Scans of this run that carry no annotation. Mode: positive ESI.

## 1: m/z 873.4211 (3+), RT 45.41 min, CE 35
1996.9031 [47];
1996.1003 [98];
1993.1730 [77];
1987.2206 [57];
1960.6428 [999];
1954.7415 [37];
1946.4960 [64];
1929.6990 [86];
1893.3270 [36];
1198.6812 [38];
1102.8781 [524];
1094.6558 [39];
1093.9128 [44];
1079.5865 [39];
1058.5758 [37];
862.4023 [36];
830.4837 [80];
808.1209 [81];
803.3574 [39];
792.7010 [37];
789.4368 [33];
788.6288 [131];
759.7625 [43];
743.9395 [35];
415.2130 [41]

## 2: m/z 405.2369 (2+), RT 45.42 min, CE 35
705.5777 [50];
644.4904 [59];
582.4473 [999];
469.4472 [103];
396.6685 [174];
388.1548 [43];
341.2185 [55];
227.9840 [227];
200.0717 [173]

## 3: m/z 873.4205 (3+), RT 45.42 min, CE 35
1995.2950 [556];
1991.5416 [389];
1989.4506 [190];
1988.4711 [995];
1985.0043 [161];
1980.0388 [328];
1976.1508 [544];
1974.0590 [120];
1973.1344 [182];
1968.7933 [183];
1966.1669 [123];
1963.8206 [209];
1957.7443 [478];
1927.5865 [194];
1922.7913 [150];
1912.8635 [129];
1872.9413 [109];
919.3625 [120];
834.9438 [126];
830.4831 [179];
808.3094 [353];
803.3546 [115];
789.7336 [253];
788.8936 [999];
734.5295 [167];
699.0930 [129];
688.5040 [131];
649.1675 [126]

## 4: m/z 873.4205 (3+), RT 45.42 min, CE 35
1989.9535 [444];
1987.7640 [100];
1986.4832 [109];
1971.9244 [175];
1968.9576 [999];
1966.5916 [165];
1962.8059 [40];
1958.7809 [56];
1955.0100 [760];
1951.7498 [104];
1950.3278 [100];
1943.3612 [92];
1923.2299 [106];
1922.2579 [108];
1807.3383 [87];
1804.3353 [65];
1093.7035 [67];
1058.5959 [59];
856.5193 [70];
855.5871 [66];
844.4771 [67];
808.0180 [59];
788.4752 [293];
758.9839 [37];
734.4802 [65];
688.4698 [56];
643.8754 [39];
628.5745 [45]

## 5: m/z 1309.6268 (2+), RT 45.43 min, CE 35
1988.1575 [273];
1986.3279 [552];
1984.1495 [136];
1973.7255 [344];
1972.9323 [677];
1961.0123 [227];
1902.9719 [563];
1901.9783 [999];
1901.0618 [422];
1743.5529 [140];
1691.8235 [184];
1690.8323 [241];
1689.7880 [133];
1486.8871 [161];
1480.6578 [208];
1292.3657 [239];
1226.2913 [134];
1208.4666 [560];
1199.4155 [249];
1190.5435 [161];
1103.0135 [280];
1094.6243 [163];
1093.8744 [236];
1085.3914 [170];
1008.1464 [216];
718.3114 [175];
700.3431 [141];
415.2956 [135]

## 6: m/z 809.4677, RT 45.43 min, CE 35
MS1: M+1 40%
792.5640 [999];
791.7791 [201];
774.5498 [96];
695.6102 [34];
662.5098 [298];
661.8715 [34];
645.5937 [35];
644.4596 [269];
627.4432 [123];
616.4929 [155];
610.4740 [35];
599.4186 [65];
582.4532 [60];
565.3910 [34];
497.3914 [435];
480.3607 [77];
469.4230 [88];
463.3080 [41];
452.4164 [91];
341.2803 [96]

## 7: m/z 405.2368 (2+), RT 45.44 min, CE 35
705.5269 [42];
644.4229 [56];
582.4404 [999];
469.4333 [115];
396.6388 [196];
388.1532 [45];
382.6978 [44];
341.2120 [56];
228.0631 [244];
200.0677 [167]

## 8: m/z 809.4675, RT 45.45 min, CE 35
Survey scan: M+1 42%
793.4669 [36];
792.5353 [999];
791.5920 [114];
775.5085 [33];
774.4888 [75];
695.5968 [35];
662.5611 [288];
644.4854 [222];
627.4152 [98];
616.4776 [126];
599.4832 [49];
582.3873 [61];
497.4010 [412];
480.4519 [62];
469.3904 [62];
463.1366 [44];
452.2455 [53];
341.2318 [85]

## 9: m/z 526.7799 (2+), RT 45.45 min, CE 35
948.5790 [103];
888.5761 [117];
887.5315 [577];
870.6248 [54];
810.5949 [79];
809.5992 [618];
741.5381 [113];
740.4905 [999];
723.4420 [58];
695.5828 [241];
584.3896 [235];
583.5188 [64];
582.4515 [615];
567.2101 [113];
518.1788 [394];
510.0285 [82];
509.1716 [205];
504.1268 [230];
471.2040 [357];
470.3088 [72];
469.3611 [505];
444.3386 [201];
435.7350 [87];
430.4871 [88];
370.7766 [105];
358.1768 [84];
313.1725 [301];
244.0167 [194]

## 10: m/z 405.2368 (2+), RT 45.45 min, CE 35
705.5085 [32];
644.5065 [66];
583.4565 [311];
582.4400 [999];
469.3734 [107];
397.3235 [49];
396.6646 [224];
382.7499 [41];
341.2933 [37];
227.9839 [331];
200.0449 [204]

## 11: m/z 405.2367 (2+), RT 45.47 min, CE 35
705.5672 [39];
644.4002 [72];
583.3928 [60];
582.4704 [999];
469.3924 [131];
396.5888 [190];
388.2112 [57];
382.8445 [42];
341.2773 [63];
228.1007 [244];
200.1626 [195]

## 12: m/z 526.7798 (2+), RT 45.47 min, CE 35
948.4744 [109];
888.5590 [125];
887.5637 [516];
810.5132 [164];
809.5441 [689];
741.6185 [170];
740.4590 [999];
695.5635 [201];
584.3744 [195];
583.4875 [90];
582.5164 [568];
567.2872 [113];
518.2380 [424];
510.0114 [146];
509.2884 [187];
504.2916 [125];
500.6903 [69];
471.2355 [429];
470.2859 [100];
469.3732 [416];
444.3110 [154];
435.8346 [130];
430.3678 [126];
370.9592 [92];
358.2510 [72];
313.2336 [336];
244.0814 [209];
226.0064 [89]

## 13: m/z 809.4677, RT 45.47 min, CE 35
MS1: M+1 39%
793.6288 [40];
792.5931 [999];
791.7075 [215];
775.5089 [33];
774.4254 [70];
695.4072 [30];
662.4688 [363];
645.5811 [31];
644.4985 [319];
627.4166 [139];
616.4788 [124];
610.4873 [39];
599.4610 [69];
582.4095 [62];
497.4606 [450];
480.3646 [94];
469.3382 [79];
463.2161 [36];
452.3738 [83];
341.2692 [91]

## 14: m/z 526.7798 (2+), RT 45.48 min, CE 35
949.6479 [75];
948.6065 [116];
888.4462 [229];
887.5159 [607];
810.5604 [253];
809.5555 [575];
741.4876 [409];
740.4712 [999];
695.6008 [252];
584.3542 [235];
583.5026 [219];
582.4500 [490];
567.3282 [132];
518.8615 [172];
518.2430 [556];
510.1193 [111];
509.0695 [176];
504.0459 [137];
471.3176 [400];
470.5628 [201];
469.4225 [434];
444.2485 [176];
435.7892 [81];
430.3782 [131];
371.0076 [85];
313.1665 [428];
244.0258 [208];
226.0884 [93]

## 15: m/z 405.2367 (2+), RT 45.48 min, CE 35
644.4995 [43];
583.4169 [303];
582.4733 [999];
470.2590 [32];
469.3345 [116];
396.8527 [214];
388.1374 [34];
382.9435 [48];
341.2460 [66];
228.0012 [313];
200.0626 [215]

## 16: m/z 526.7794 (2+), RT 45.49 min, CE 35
949.6712 [72];
948.5493 [93];
888.5730 [125];
887.5576 [520];
810.7206 [81];
809.5986 [790];
741.5114 [145];
740.4965 [999];
695.5212 [184];
584.3446 [232];
583.6870 [72];
582.4535 [699];
567.3249 [148];
518.1481 [544];
510.0416 [90];
509.2137 [256];
504.0533 [175];
500.8691 [54];
471.2857 [367];
470.4900 [86];
469.4217 [492];
444.3624 [218];
430.4566 [64];
370.8033 [77];
358.1736 [92];
313.1660 [354];
244.0685 [221];
226.0584 [102]

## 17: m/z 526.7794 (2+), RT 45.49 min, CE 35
888.4957 [279];
887.4870 [505];
810.6258 [236];
809.6039 [644];
741.5351 [295];
740.4856 [999];
696.5098 [87];
695.4405 [238];
584.4033 [174];
583.6856 [235];
582.4611 [690];
567.3520 [158];
518.9294 [166];
518.1967 [596];
510.0020 [154];
509.3012 [233];
504.0884 [197];
471.3018 [329];
470.5245 [249];
469.4136 [544];
444.4823 [218];
443.1953 [76];
435.7350 [119];
358.3124 [80];
314.3347 [71];
313.2334 [322];
244.0655 [214];
226.1582 [71]

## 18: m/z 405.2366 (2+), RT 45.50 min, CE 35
705.4736 [37];
644.5030 [57];
583.4600 [325];
582.4337 [999];
470.4257 [31];
469.3348 [115];
397.3556 [47];
396.6473 [219];
388.3122 [39];
382.8413 [30];
341.2878 [68];
228.8936 [34];
227.9980 [301];
200.0259 [200];
182.8222 [31]

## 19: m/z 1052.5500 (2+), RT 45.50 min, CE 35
1994.2369 [53];
1963.1775 [178];
1777.9835 [118];
1777.0852 [203];
1776.1781 [117];
1324.7589 [41];
1323.8217 [46];
1035.6499 [999];
1034.8503 [231];
1018.5574 [42];
1017.5698 [63];
920.6671 [75];
905.6814 [205];
888.8169 [117];
887.5376 [147];
870.6204 [60];
859.6777 [168];
853.4030 [41];
842.5684 [39];
809.5808 [616];
798.6088 [35];
792.6294 [61];
757.5754 [42];
740.5768 [260];
723.4594 [42];
662.5703 [41];
584.3413 [39];
471.3466 [51]

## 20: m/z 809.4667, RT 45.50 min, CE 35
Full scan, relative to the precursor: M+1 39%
793.5535 [439];
792.5280 [999];
791.6619 [100];
775.5320 [53];
774.5087 [75];
663.5220 [96];
662.4807 [286];
645.4470 [151];
644.4920 [267];
628.4720 [37];
627.4017 [133];
617.4920 [47];
616.4227 [141];
600.5345 [37];
599.5082 [45];
582.5044 [42];
565.3008 [31];
498.4254 [107];
497.3711 [487];
480.3721 [72];
469.3906 [68];
463.3254 [37];
452.3331 [52];
341.2321 [114]

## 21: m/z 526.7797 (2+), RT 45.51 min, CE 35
888.5947 [204];
887.5754 [553];
810.6289 [271];
809.5638 [552];
741.4780 [300];
740.4562 [999];
695.6024 [237];
585.3917 [75];
584.3204 [245];
583.4914 [210];
582.4603 [548];
567.1270 [116];
518.8195 [185];
518.1707 [488];
509.9672 [96];
509.2458 [189];
504.0526 [191];
471.2444 [476];
470.3208 [204];
469.3292 [440];
444.4282 [184];
435.8235 [94];
430.6164 [119];
370.7267 [120];
358.2212 [91];
313.1743 [367];
244.0227 [251];
226.0190 [88]

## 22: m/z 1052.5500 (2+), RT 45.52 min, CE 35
1977.8645 [45];
1976.7792 [48];
1972.3363 [31];
1943.2410 [34];
1941.7810 [38];
1918.2467 [51];
1777.9564 [101];
1776.8899 [161];
1775.9392 [39];
1324.7075 [45];
1035.6069 [999];
1034.7703 [139];
1018.5734 [40];
1017.5836 [61];
905.6658 [191];
889.2208 [46];
888.4955 [37];
887.5656 [132];
870.6678 [47];
859.6130 [132];
842.6089 [33];
809.5620 [670];
792.6495 [54];
740.4558 [282];
723.5166 [41];
695.5122 [36];
471.2414 [47]

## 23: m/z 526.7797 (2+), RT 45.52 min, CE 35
889.5117 [202];
888.5798 [630];
887.5547 [579];
811.6228 [166];
810.6285 [794];
809.5135 [525];
742.5515 [162];
741.5267 [921];
740.4210 [999];
696.5727 [204];
585.3728 [222];
584.3992 [394];
583.5529 [600];
582.4649 [601];
518.9096 [501];
518.2654 [662];
510.0423 [319];
504.7245 [207];
472.2972 [196];
471.2930 [564];
470.4619 [487];
469.4092 [424];
444.5586 [393];
436.4235 [167];
430.5392 [201];
371.0488 [162];
313.1755 [556];
244.0861 [268]

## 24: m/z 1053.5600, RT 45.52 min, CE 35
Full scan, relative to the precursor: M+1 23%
1036.6461 [709];
1035.5803 [999];
1018.6931 [73];
1017.7300 [81];
906.5621 [113];
905.5834 [176];
888.5255 [105];
887.5759 [163];
871.5781 [43];
870.5455 [49];
860.6017 [67];
859.5945 [128];
842.5273 [36];
810.5834 [362];
809.5670 [544];
793.6425 [35];
792.6105 [69];
741.5057 [130];
740.4620 [269];
723.3870 [48];
584.3617 [31];
497.4636 [31];
471.2766 [72]

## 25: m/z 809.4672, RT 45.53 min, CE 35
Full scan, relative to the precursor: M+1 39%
793.5661 [401];
792.4363 [999];
775.5162 [53];
774.5507 [87];
663.4743 [90];
662.4927 [274];
645.4627 [105];
644.4487 [286];
627.4494 [107];
617.4550 [42];
616.5341 [129];
610.5163 [32];
599.4458 [68];
582.4720 [48];
514.5248 [34];
498.4397 [85];
497.3904 [464];
480.4313 [91];
469.3482 [61];
452.4457 [76];
341.2736 [117]

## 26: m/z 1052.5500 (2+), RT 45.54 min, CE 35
1999.8466 [186];
1992.2704 [184];
1965.7335 [91];
1946.1438 [101];
1938.1573 [44];
1903.4899 [42];
1778.0647 [63];
1776.9379 [149];
1775.9015 [37];
1035.6072 [999];
1034.7812 [185];
1018.5911 [52];
1017.6016 [76];
920.5786 [56];
905.6470 [240];
888.8181 [72];
887.6006 [173];
870.4724 [68];
859.5930 [130];
853.4908 [35];
842.5846 [48];
809.5911 [690];
792.4353 [80];
740.4702 [298];
723.3716 [42];
695.4765 [38];
471.3218 [57]

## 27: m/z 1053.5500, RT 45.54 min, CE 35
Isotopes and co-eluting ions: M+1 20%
1036.7102 [999];
1035.6440 [926];
1034.8578 [151];
1018.5865 [99];
1017.5555 [76];
906.5996 [171];
905.5095 [209];
888.6108 [125];
887.5339 [155];
871.7072 [45];
870.5237 [48];
860.6271 [119];
859.4790 [110];
853.5803 [30];
810.5647 [401];
809.5443 [598];
793.5684 [33];
792.5645 [55];
741.4816 [153];
740.4678 [285];
724.4901 [35];
723.3611 [64];
695.6265 [40];
471.3855 [50]

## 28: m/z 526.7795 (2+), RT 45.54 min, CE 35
888.5612 [495];
887.6184 [513];
811.6030 [123];
810.5813 [508];
809.6078 [487];
742.4923 [142];
741.5260 [685];
740.4660 [999];
696.5420 [136];
695.5700 [167];
585.3053 [194];
584.4033 [255];
583.5889 [316];
582.4614 [463];
567.1855 [153];
518.9133 [447];
518.1306 [491];
509.9212 [129];
509.3050 [233];
504.0586 [249];
472.2907 [125];
471.3974 [421];
470.4242 [325];
469.4299 [555];
444.4551 [335];
314.2411 [147];
313.1566 [411];
243.9723 [250]

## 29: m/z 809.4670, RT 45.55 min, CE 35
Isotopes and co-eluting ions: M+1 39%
793.5526 [470];
792.5845 [999];
791.7772 [151];
775.6020 [94];
774.4637 [88];
663.6025 [102];
662.5341 [312];
645.4860 [113];
644.4342 [296];
628.5725 [57];
627.4575 [141];
617.5661 [54];
616.4715 [137];
610.3505 [53];
599.4457 [81];
582.5063 [65];
565.2642 [49];
498.5224 [115];
497.4393 [492];
480.3204 [86];
469.4542 [102];
452.3149 [92];
341.2378 [118];
324.1637 [31]

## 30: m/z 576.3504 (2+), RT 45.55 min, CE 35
922.6423 [63];
921.5914 [200];
711.4722 [146];
567.5183 [57];
518.0372 [999];
504.0619 [150];
461.4614 [186];
441.3271 [62]

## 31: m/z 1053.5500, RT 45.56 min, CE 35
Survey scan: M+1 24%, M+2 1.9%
1036.5779 [999];
1035.6383 [891];
1034.9119 [185];
1019.6724 [48];
1018.6317 [115];
1017.6001 [88];
906.6587 [155];
905.5527 [280];
888.6204 [159];
887.6077 [196];
871.4766 [56];
870.5818 [82];
860.6895 [46];
859.6447 [183];
853.4613 [47];
810.5402 [433];
809.5594 [712];
793.6250 [52];
792.6190 [67];
741.5746 [147];
740.5493 [343];
724.4375 [43];
723.3379 [71];
712.5344 [38];
695.5827 [41];
584.2517 [48];
567.3563 [49];
471.4407 [49]

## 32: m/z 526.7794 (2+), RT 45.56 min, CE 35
888.5608 [503];
887.5626 [657];
810.6025 [590];
809.5773 [645];
741.5149 [734];
740.4910 [999];
696.6200 [164];
585.4594 [120];
584.3395 [390];
583.4479 [448];
582.4410 [589];
567.2712 [117];
518.9871 [351];
518.2973 [754];
510.0635 [265];
509.2493 [190];
504.5141 [277];
472.2795 [188];
471.2611 [436];
470.3901 [366];
469.3275 [564];
444.4867 [259];
436.0469 [211];
371.1527 [138];
314.2427 [140];
313.1662 [436];
243.9950 [261];
226.1362 [128]

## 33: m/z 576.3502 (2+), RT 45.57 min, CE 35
922.6382 [67];
921.6179 [213];
711.4813 [150];
567.3895 [39];
518.0316 [999];
504.0089 [139];
461.4957 [159];
441.2973 [62]

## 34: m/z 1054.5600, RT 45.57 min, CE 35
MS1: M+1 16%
1037.5923 [467];
1036.6530 [999];
1035.9174 [208];
1019.5665 [73];
1018.6116 [93];
939.6816 [36];
907.6095 [91];
906.6116 [186];
905.5510 [46];
889.6213 [72];
888.5934 [137];
887.6736 [52];
871.5775 [65];
861.6816 [60];
860.5791 [100];
859.6987 [33];
854.5502 [37];
811.6964 [196];
810.6368 [522];
809.7511 [190];
793.5081 [61];
742.6094 [60];
741.5185 [231];
740.4862 [113];
724.4828 [34];
696.5111 [32];
585.3275 [31];
472.3680 [35]

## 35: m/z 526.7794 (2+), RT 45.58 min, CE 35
889.5912 [341];
888.6716 [623];
887.9382 [331];
811.5492 [345];
810.5585 [769];
809.4911 [154];
742.5309 [421];
741.5010 [999];
740.4889 [456];
696.6269 [172];
585.3521 [227];
584.4547 [266];
583.4953 [599];
582.4667 [339];
519.4760 [335];
518.7294 [927];
510.5191 [243];
509.7641 [208];
505.0422 [266];
472.2891 [287];
471.3079 [390];
470.4341 [455];
469.3538 [367];
444.6135 [189];
431.0927 [139];
314.2272 [247];
313.1748 [351];
244.0779 [252]

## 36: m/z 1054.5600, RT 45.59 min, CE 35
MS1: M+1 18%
1037.7041 [428];
1036.6718 [999];
1035.8313 [189];
1019.6101 [62];
1018.6722 [79];
1017.8025 [34];
907.6173 [75];
906.6263 [188];
905.5952 [55];
889.6808 [66];
888.6111 [136];
887.7775 [69];
871.5111 [50];
870.6865 [33];
861.5848 [37];
860.5692 [116];
843.4884 [35];
811.6635 [175];
810.5864 [546];
809.5824 [164];
793.6097 [59];
742.5898 [64];
741.5718 [201];
740.5333 [105];
724.5529 [40];
723.5170 [36];
472.3577 [34];
471.3462 [30]

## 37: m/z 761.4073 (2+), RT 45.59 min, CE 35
1508.6173 [424];
1252.7998 [466];
1042.4236 [153];
1001.9250 [415];
949.6884 [203];
925.1426 [89];
884.0569 [594];
747.0866 [330];
744.5883 [392];
742.1954 [661];
716.4187 [368];
673.9877 [654];
648.6906 [999];
647.7995 [365];
630.4617 [498];
602.1480 [958];
568.7933 [445];
539.6206 [154];
531.5561 [153];
459.9445 [100];
437.5018 [101];
324.6451 [228];
315.1613 [154]

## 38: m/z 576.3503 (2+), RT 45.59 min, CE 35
922.6909 [62];
921.5681 [225];
712.4491 [32];
711.4537 [151];
567.6186 [63];
517.9858 [999];
504.0071 [159];
461.3473 [125];
441.3097 [59]

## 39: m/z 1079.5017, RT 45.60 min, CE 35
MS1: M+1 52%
1061.5105 [32];
932.5223 [33];
905.5718 [999];
888.5508 [37];
662.5810 [47]

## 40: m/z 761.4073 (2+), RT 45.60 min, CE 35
1398.2432 [469];
1304.7916 [320];
1155.5869 [498];
1053.3452 [224];
1020.8013 [525];
1002.5873 [216];
842.3411 [210];
807.8104 [110];
744.3993 [173];
743.5242 [205];
734.6038 [110];
715.4627 [557];
704.6684 [401];
698.3569 [484];
637.8051 [152];
633.1341 [336];
632.4442 [173];
627.9097 [183];
607.1121 [247];
594.7643 [131];
589.7454 [694];
584.7346 [473];
583.6484 [163];
577.4508 [999];
518.3960 [289];
470.5725 [343]

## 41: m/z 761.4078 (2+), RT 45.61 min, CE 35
1374.8756 [108];
1103.7759 [125];
1052.6396 [999];
1026.3331 [120];
1023.5042 [124];
998.3847 [270];
981.3450 [131];
965.9980 [149];
942.3598 [253];
911.5481 [118];
909.9605 [290];
909.2133 [490];
893.2551 [385];
892.4914 [726];
872.0429 [102];
843.2612 [129];
837.7021 [106];
828.0677 [325];
821.4632 [109];
766.6790 [185];
749.6595 [113];
735.5251 [158];
727.6785 [306];
724.6828 [155];
717.3264 [212];
676.0648 [209];
638.6061 [120];
470.3234 [345]

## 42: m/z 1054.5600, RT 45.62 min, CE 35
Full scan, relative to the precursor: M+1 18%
1037.6703 [518];
1036.6260 [999];
1035.7360 [157];
1019.6704 [65];
1018.7941 [73];
907.5955 [68];
906.6061 [182];
905.5692 [33];
889.6855 [71];
888.6447 [139];
887.7542 [32];
872.6122 [32];
871.5415 [65];
861.6982 [38];
860.5662 [92];
811.6122 [183];
810.6141 [453];
809.7650 [162];
793.5177 [47];
742.6183 [62];
741.4992 [221];
740.4670 [98];
724.4949 [32];
707.3399 [36];
471.2788 [35]

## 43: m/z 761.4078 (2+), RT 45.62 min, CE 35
1481.1351 [54];
1386.6367 [163];
1196.8396 [103];
1167.6277 [122];
1097.6533 [320];
985.6814 [189];
943.3596 [673];
893.2232 [179];
874.6851 [363];
873.4098 [224];
851.2258 [308];
810.9450 [93];
803.2309 [67];
795.8124 [679];
734.5582 [143];
674.4109 [541];
646.8995 [999];
640.0832 [116];
580.4523 [518];
579.1552 [144];
556.1989 [166];
514.6609 [285];
484.5464 [230];
429.4587 [67];
309.7018 [263]

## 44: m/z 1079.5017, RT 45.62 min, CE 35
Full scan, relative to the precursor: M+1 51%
905.5526 [999];
888.6627 [42];
662.5616 [57]

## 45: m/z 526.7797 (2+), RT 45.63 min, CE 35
889.5525 [226];
888.5524 [825];
887.5515 [181];
811.5283 [268];
810.5879 [613];
809.6253 [205];
742.5031 [280];
741.5370 [955];
740.6098 [569];
696.5745 [227];
585.2738 [266];
584.3443 [296];
583.5043 [429];
582.5137 [310];
519.4766 [286];
518.7017 [999];
510.5754 [186];
509.7286 [285];
504.6579 [264];
472.2833 [226];
471.3284 [341];
470.4542 [399];
469.3325 [312];
444.6981 [320];
436.1116 [145];
314.2721 [217];
313.1912 [342];
244.1385 [170]

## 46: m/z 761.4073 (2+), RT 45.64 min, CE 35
1104.1384 [377];
1033.8530 [237];
1022.2434 [423];
999.2973 [215];
992.8792 [502];
942.4937 [568];
928.3494 [255];
916.5670 [727];
909.9147 [382];
909.2417 [509];
893.8474 [442];
893.1516 [999];
892.3104 [287];
848.6019 [502];
781.2461 [398];
767.3898 [320];
747.0827 [278];
744.3957 [210];
737.8769 [214];
733.3670 [219];
727.6282 [557];
724.4823 [221];
722.0067 [539];
695.7387 [248];
675.8621 [284];
629.2043 [267];
621.0754 [217];
568.2799 [210]

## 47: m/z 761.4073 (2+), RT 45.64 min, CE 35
1052.7302 [999];
1000.5654 [68];
851.2258 [67];
822.9454 [36];
743.4931 [51];
726.2782 [43];
723.0191 [48];
717.6810 [109];
675.4792 [89];
524.4600 [49];
470.0815 [481];
452.5858 [35];
450.2599 [30];
400.3394 [73];
339.2357 [59];
337.2672 [32]

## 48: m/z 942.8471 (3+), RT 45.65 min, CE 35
1998.6213 [36];
1997.8414 [33];
1996.7919 [226];
1993.8475 [318];
1983.4662 [58];
1982.6277 [41];
1981.2050 [55];
1978.9290 [31];
1971.5844 [43];
1969.5878 [999];
1966.5280 [40];
1956.2386 [65];
1954.9203 [38];
1951.1497 [160];
1947.2799 [52];
1938.3099 [45];
1925.3593 [57];
1920.1829 [121];
1815.8002 [73];
925.5554 [38];
738.4671 [220];
720.4583 [52];
610.3598 [72];
497.1357 [31]

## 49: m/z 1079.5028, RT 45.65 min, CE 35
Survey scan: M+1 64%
1061.5526 [31];
932.5736 [35];
905.5636 [999];
888.6204 [42];
662.5077 [63]

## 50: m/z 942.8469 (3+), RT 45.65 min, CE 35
1996.0261 [49];
1995.2689 [334];
1993.8890 [222];
1989.5011 [193];
1982.6339 [52];
1973.5461 [241];
1967.8152 [215];
1958.3395 [71];
1940.3684 [260];
1306.9406 [710];
1304.6625 [92];
1298.5868 [61];
1264.4889 [52];
1256.2805 [101];
1142.2709 [58];
1141.5222 [90];
1060.7031 [44];
988.6287 [727];
988.0093 [999];
980.2705 [43];
979.4960 [155];
925.5096 [51];
871.6896 [46];
853.5909 [147];
852.5760 [530];
834.5734 [79];
762.0341 [131];
738.5067 [56]

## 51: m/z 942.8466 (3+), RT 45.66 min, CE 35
1997.5276 [223];
1989.4508 [143];
1986.0289 [61];
1984.5072 [52];
1980.6833 [61];
1980.0085 [119];
1974.7472 [498];
1972.0785 [267];
1964.6204 [519];
1959.4218 [284];
1934.1984 [141];
1931.7833 [999];
1931.1750 [135];
1922.5168 [101];
1905.5868 [49];
1885.7025 [46];
1882.9529 [234];
1878.3524 [282];
1306.8385 [46];
988.0640 [56];
924.6039 [67];
739.3282 [66];
738.4220 [240];
721.4529 [54];
720.5161 [107];
610.3616 [106];
593.5377 [47];
497.2914 [55]

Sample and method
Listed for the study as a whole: food metagenome, blank sample
Instrument: LTQ-FT (Thermo Fisher Scientific)
Run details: food: Cheeses (processed); organism: food metagenome
Project: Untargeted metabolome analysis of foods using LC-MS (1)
